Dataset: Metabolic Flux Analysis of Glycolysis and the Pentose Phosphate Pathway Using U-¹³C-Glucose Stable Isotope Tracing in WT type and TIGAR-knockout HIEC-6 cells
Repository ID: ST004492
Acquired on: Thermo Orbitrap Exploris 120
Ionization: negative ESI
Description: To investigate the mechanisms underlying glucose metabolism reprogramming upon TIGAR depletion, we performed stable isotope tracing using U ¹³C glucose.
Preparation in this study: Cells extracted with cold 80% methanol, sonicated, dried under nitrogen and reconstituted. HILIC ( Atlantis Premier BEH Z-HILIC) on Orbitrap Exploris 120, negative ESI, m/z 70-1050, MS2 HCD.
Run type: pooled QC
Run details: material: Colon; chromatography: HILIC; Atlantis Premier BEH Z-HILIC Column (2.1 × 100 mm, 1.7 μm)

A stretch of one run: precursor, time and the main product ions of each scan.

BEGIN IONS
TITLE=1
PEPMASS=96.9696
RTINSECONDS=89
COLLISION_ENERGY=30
78.959 100
96.970 85
END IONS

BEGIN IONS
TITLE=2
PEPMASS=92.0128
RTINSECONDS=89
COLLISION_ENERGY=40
65.015 61
66.010 100
END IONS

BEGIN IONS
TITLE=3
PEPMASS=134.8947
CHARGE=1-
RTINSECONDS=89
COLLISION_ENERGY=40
66.010 2
92.026 1
93.021 1
99.926 4
108.032 1
134.895 100
END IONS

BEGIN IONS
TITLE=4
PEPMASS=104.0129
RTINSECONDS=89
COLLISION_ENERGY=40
51.209 5
104.013 100
END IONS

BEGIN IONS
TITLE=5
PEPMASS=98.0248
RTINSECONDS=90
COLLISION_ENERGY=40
53.358 11
71.453 11
93.578 12
98.025 100
END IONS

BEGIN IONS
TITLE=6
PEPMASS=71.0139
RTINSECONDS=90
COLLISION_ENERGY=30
69.489 13
71.014 100
END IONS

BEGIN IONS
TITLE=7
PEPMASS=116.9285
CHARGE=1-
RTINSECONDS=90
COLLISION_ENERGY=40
66.010 4
74.025 4
90.010 17
100.926 100
END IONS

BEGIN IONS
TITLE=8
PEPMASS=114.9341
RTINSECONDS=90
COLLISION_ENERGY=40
71.014 2
84.939 3
86.954 1
97.931 20
99.926 7
114.934 100
END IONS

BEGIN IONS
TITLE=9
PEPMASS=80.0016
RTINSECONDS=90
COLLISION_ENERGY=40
67.340 3
70.693 2
76.661 2
80.002 100
END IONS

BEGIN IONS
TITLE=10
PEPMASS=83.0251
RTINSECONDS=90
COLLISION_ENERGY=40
64.927 7
83.025 100
END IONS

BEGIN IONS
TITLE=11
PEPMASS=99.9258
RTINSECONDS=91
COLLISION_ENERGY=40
99.926 100
END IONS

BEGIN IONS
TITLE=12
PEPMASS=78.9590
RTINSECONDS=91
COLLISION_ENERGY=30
52.516 18
63.604 19
72.008 17
78.959 100
END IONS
